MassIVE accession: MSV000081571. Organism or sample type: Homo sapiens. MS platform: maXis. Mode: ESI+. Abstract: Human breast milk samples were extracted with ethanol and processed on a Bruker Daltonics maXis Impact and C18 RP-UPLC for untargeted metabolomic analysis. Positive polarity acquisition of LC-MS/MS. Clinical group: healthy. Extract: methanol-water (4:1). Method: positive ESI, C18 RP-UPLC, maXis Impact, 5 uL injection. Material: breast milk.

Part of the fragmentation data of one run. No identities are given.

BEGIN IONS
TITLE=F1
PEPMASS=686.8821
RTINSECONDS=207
110.0715 28
119.0822 60
183.1484 59
195.0749 39
202.1198 16
211.1438 48
230.1127 100
252.1089 39
282.1802 60
365.2062 62
379.1701 18
405.2238 19
413.7326 19
448.2343 32
456.2770 17
470.7773 17
519.2629 20
572.3298 30
572.8271 22
615.3646 20
616.3600 18
666.3670 20
END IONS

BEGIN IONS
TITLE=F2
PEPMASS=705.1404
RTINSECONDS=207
129.1020 2
140.0804 3
157.1086 5
183.1461 7
199.0724 4
226.1156 3
226.1556 2
227.1025 5
229.1555 100
230.1558 10
286.1065 6
296.1251 3
296.7031 3
297.1233 3
314.1380 3
467.3391 3
574.7234 3
622.0358 4
634.3049 3
644.0068 9
645.0193 4
693.3959 3
END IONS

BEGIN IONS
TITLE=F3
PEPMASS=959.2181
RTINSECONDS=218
143.1181 3
183.1482 21
184.1534 4
189.1234 5
211.1459 19
212.1497 3
286.1765 100
287.1778 17
288.1767 3
385.2461 3
729.3591 2
800.8781 2
825.6365 2
858.3900 3
858.6492 2
858.8986 4
859.1465 2
859.4118 2
888.1779 3
END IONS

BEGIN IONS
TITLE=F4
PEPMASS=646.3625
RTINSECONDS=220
115.0879 31
129.1010 62
169.1349 58
171.1506 61
172.1496 24
197.1286 40
198.1217 29
199.1084 44
199.1430 75
211.1411 25
217.1367 28
226.1178 56
226.1577 37
227.1034 100
248.1583 29
261.0916 43
310.2174 29
312.2268 26
340.1850 63
575.8265 23
600.2736 22
644.0107 28
END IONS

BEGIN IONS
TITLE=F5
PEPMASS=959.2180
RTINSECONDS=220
143.1193 11
173.1325 8
183.1495 31
189.1204 21
211.1442 36
286.1768 100
287.1782 13
336.1216 7
385.2458 12
443.7332 8
445.9319 7
501.7453 8
505.7903 8
667.1512 7
723.3584 8
746.4459 7
814.9059 7
826.3721 7
846.9203 7
887.9260 15
902.3989 7
912.9474 10
END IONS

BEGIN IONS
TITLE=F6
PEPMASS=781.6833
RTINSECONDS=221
101.0693 12
115.0818 13
129.1054 18
169.1377 29
171.1495 82
197.1287 22
198.1268 29
199.1060 13
199.1443 100
211.1399 22
226.1194 70
226.1546 30
227.1054 48
229.1053 17
312.1834 12
338.2061 17
340.1877 42
422.2478 12
600.2712 17
703.6182 11
703.8900 11
732.6472 13
END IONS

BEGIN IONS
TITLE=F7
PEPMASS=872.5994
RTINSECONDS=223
86.0955 17
157.1329 42
168.0684 5
181.0581 4
183.1503 27
185.1266 12
189.1224 12
197.1233 6
211.1430 25
227.0662 9
228.1706 4
240.1376 6
244.0909 20
286.1760 100
287.1771 22
302.1649 4
428.2075 5
429.2191 4
622.0431 4
680.8057 4
735.8913 4
815.4357 4
END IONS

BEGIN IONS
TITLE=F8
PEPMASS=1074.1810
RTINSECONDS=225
88.0390 4
183.1487 15
199.0763 4
211.1418 19
215.1412 3
244.0926 4
286.1761 100
287.1789 16
385.2481 9
551.7495 4
644.0032 4
686.7775 3
812.6891 4
896.7485 6
902.7581 4
940.4188 5
941.0991 4
979.1301 7
979.4553 5
979.8044 4
988.4614 3
1074.1713 3
END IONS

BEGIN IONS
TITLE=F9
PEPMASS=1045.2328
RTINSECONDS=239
132.0775 36
169.1377 36
197.1283 40
243.1101 100
252.1122 32
280.1641 46
282.1823 38
315.2034 52
372.1494 86
408.2285 31
426.2361 93
448.2352 33
485.2386 56
572.3339 31
598.3183 63
645.3324 32
687.3871 32
729.4134 40
782.9138 38
784.9351 46
785.4416 37
862.4686 41
END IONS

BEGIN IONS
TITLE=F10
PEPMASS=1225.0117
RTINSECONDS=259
172.1115 19
183.1469 18
200.1026 64
296.1614 30
313.1886 100
314.1917 21
381.2569 22
409.2434 23
415.2525 19
426.2715 67
427.2706 20
539.3562 25
784.9427 18
785.4446 20
785.9464 30
862.4764 23
1052.0850 18
1143.6449 58
1144.6536 29
1218.6726 20
1219.0100 21
1225.0193 65
END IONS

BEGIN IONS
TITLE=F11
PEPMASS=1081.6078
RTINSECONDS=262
197.1288 32
205.1172 35
211.1428 47
280.1681 42
298.1747 52
390.2289 45
425.7483 100
426.2419 85
427.2386 34
448.2354 35
455.2721 46
482.2872 59
482.7877 45
538.8328 45
572.3267 45
572.8317 46
729.4039 46
781.4440 33
784.9348 55
862.4781 80
863.4890 35
933.5232 37
END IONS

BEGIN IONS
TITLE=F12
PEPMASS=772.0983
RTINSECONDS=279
110.0703 22
120.0802 11
183.1496 9
198.1253 8
211.1441 7
226.1217 34
227.1073 7
229.1553 100
230.1556 13
235.1062 7
236.1116 7
251.1487 7
311.2062 10
339.1977 12
341.1422 6
488.2212 10
538.6586 8
601.2918 10
608.3524 7
684.4039 7
684.7324 8
758.4146 7
END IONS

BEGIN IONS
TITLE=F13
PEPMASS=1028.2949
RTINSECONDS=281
157.1337 30
183.1467 29
211.1447 27
226.1188 86
243.1451 32
261.1247 29
280.1652 35
282.1759 31
298.1791 32
323.1780 39
354.1763 100
355.1810 38
408.2223 23
436.2422 25
453.2479 28
660.8799 25
784.9427 27
862.4698 41
889.5231 71
890.0175 67
905.4919 32
906.4763 25
END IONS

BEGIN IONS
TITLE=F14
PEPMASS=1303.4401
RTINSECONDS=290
183.1499 41
211.1441 29
226.1172 100
309.1543 26
323.1733 39
327.1628 39
355.2360 32
422.2426 25
436.2553 49
440.2495 28
511.2868 61
512.2930 31
552.3144 21
624.3741 60
625.3677 29
697.3698 27
862.4774 24
1051.5928 71
1052.5933 50
1059.6132 26
1143.6519 26
1144.6432 21
END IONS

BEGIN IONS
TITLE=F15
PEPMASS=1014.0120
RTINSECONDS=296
115.0877 22
138.0564 24
183.1495 30
186.0783 19
197.1281 15
198.1247 18
199.1429 14
204.0863 23
211.1442 48
226.1185 100
323.1685 20
327.1697 16
339.1984 14
354.1758 17
366.1439 20
408.2629 18
422.2398 13
436.2557 17
470.2488 23
511.2831 23
598.3008 17
624.3704 18
END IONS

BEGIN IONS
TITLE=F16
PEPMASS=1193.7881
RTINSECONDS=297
136.0735 26
169.0978 23
183.1499 76
198.1242 30
211.1433 76
226.1180 100
245.1284 32
257.1219 30
268.1663 31
323.1702 38
324.2300 25
339.1986 40
340.1739 24
356.1922 23
408.2654 25
436.2538 66
453.2411 40
511.2859 29
550.3186 25
624.3743 28
716.3550 26
1060.6211 25
END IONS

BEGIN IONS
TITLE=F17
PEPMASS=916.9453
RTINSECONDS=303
110.0714 17
169.1325 16
183.1485 52
198.1239 20
211.1435 43
212.1442 14
217.1337 23
226.1189 100
226.1532 22
227.1218 17
309.1553 18
323.1709 35
327.1666 19
339.2043 14
354.1791 23
436.2555 23
453.2451 18
507.2228 24
511.2901 16
598.3079 16
624.3699 22
640.3793 19
END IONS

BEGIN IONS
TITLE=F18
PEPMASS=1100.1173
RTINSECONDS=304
183.1478 35
197.1284 13
198.1225 14
199.1436 19
211.1432 41
217.1334 10
226.1183 100
227.1176 16
323.1745 30
327.1652 23
354.1743 20
436.2529 34
470.2404 13
507.2242 14
511.2899 11
598.3060 14
624.3696 17
697.3722 11
862.4851 10
946.5343 11
1059.6045 12
1060.6116 13
END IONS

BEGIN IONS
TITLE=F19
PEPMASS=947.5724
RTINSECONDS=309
101.0699 26
183.1493 40
197.1279 18
211.1438 57
215.1369 15
226.1175 100
226.1519 14
233.1254 17
245.1271 17
252.1067 12
309.1542 19
323.1701 11
340.2014 16
408.2641 11
436.2541 14
453.2468 25
511.2821 17
512.2939 14
519.2688 11
598.3066 15
604.8196 15
624.3716 11
END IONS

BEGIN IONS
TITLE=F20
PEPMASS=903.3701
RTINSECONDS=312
115.0852 24
129.1011 21
169.1326 22
183.1495 68
198.1245 29
203.1211 27
205.1143 25
211.1429 46
226.1197 100
228.1259 20
323.1695 30
325.1846 23
327.1658 27
354.1767 33
436.2480 19
438.3093 22
440.2469 25
511.2891 29
598.3057 22
624.3708 29
697.3638 22
873.5637 21
END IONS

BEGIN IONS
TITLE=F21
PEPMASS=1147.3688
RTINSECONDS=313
110.0706 18
115.0847 23
183.1482 47
197.1278 25
198.1240 20
203.1192 23
211.1441 55
217.1323 18
226.1189 100
227.1204 18
260.1058 18
323.1703 30
327.1657 31
354.1769 36
436.2557 28
440.2490 20
453.2478 19
507.2295 21
598.2982 19
624.3671 32
1059.6113 18
1143.6427 21
END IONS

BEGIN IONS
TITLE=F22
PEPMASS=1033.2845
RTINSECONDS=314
84.0464 26
110.0683 26
183.1513 30
197.1286 12
198.1247 16
200.1381 12
211.1447 31
226.1191 100
226.1534 22
227.1255 12
261.1278 12
323.1763 12
324.1700 15
324.2304 15
327.1623 14
354.1761 20
356.1939 13
410.2281 16
422.2464 12
436.2509 17
453.2466 19
470.2411 18
END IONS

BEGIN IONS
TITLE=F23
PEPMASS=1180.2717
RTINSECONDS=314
169.1313 20
183.1494 29
198.1227 27
211.1453 35
226.1186 100
227.1211 15
240.1682 14
268.1634 15
282.1806 20
310.2099 15
354.1740 21
367.2350 18
410.2371 19
436.2525 30
437.2545 14
453.2446 15
480.3207 14
511.2877 15
598.2963 14
624.3682 20
776.4661 16
911.4946 14
END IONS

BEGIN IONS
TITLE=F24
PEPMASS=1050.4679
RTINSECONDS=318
101.0718 15
129.1015 14
169.1333 18
183.1497 33
198.1238 26
211.1469 37
226.1180 100
227.1199 13
257.1263 13
268.1672 22
318.1476 17
323.1736 25
354.1754 16
363.1659 14
410.2380 18
436.2543 34
453.2486 16
470.2421 16
507.2282 14
511.2883 19
598.3006 14
624.3737 14
END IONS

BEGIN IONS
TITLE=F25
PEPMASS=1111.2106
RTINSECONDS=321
84.0464 23
115.0872 30
169.1332 42
183.1477 55
198.1228 37
211.1432 59
226.1188 100
226.1538 24
268.1644 27
323.1716 32
324.2257 21
327.1669 31
340.1616 29
354.1758 30
410.2380 31
436.2578 36
440.2516 22
453.2483 37
465.2141 22
566.3298 26
598.2990 26
624.3705 39
END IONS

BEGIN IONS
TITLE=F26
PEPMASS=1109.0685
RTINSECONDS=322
183.1469 18
197.1280 14
200.1378 19
211.1488 47
217.1323 14
226.1188 100
233.1273 19
268.1633 24
280.1767 16
323.1754 25
354.1749 14
410.2390 31
436.2553 32
437.2174 17
440.2565 20
453.2434 24
511.2870 23
549.3316 19
566.3268 16
624.3662 22
911.5113 18
946.5361 17
END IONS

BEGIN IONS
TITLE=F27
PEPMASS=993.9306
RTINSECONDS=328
101.0725 17
129.1047 15
169.1328 15
198.1256 21
199.1118 10
211.1431 21
217.1339 18
226.1180 100
309.1577 10
312.1917 12
340.1610 14
342.1933 11
354.1778 18
427.2385 11
436.2506 18
448.2289 10
470.2441 14
509.3167 10
511.2835 15
697.3753 11
729.4361 11
949.5610 10
END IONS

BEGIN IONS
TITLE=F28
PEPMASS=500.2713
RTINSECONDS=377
95.0844 4
120.9653 4
138.9779 5
150.1474 4
176.1542 4
185.0035 4
195.0040 13
261.0348 4
263.2344 4
296.1090 4
323.0461 4
337.2021 7
337.2724 22
338.2840 4
377.2658 8
378.2620 5
439.2282 14
440.2196 4
457.2293 100
458.2361 22
474.2033 7
500.2785 7
END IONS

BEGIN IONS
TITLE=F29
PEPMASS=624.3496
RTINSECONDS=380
331.9550 2
393.9714 4
413.9768 2
415.9733 2
455.9852 3
475.9918 3
477.9873 6
540.0061 12
541.0098 3
558.0153 5
622.0284 100
END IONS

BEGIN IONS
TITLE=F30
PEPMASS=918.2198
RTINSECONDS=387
140.0698 7
183.1524 8
197.1385 11
244.9668 8
297.2031 100
298.2040 17
340.1604 9
340.1934 12
348.1527 8
447.1259 7
470.2567 7
546.5623 8
575.3840 8
623.3438 7
644.0127 75
645.0118 12
670.6880 8
826.0554 7
862.4715 8
898.9949 7
901.9919 7
902.2136 12
END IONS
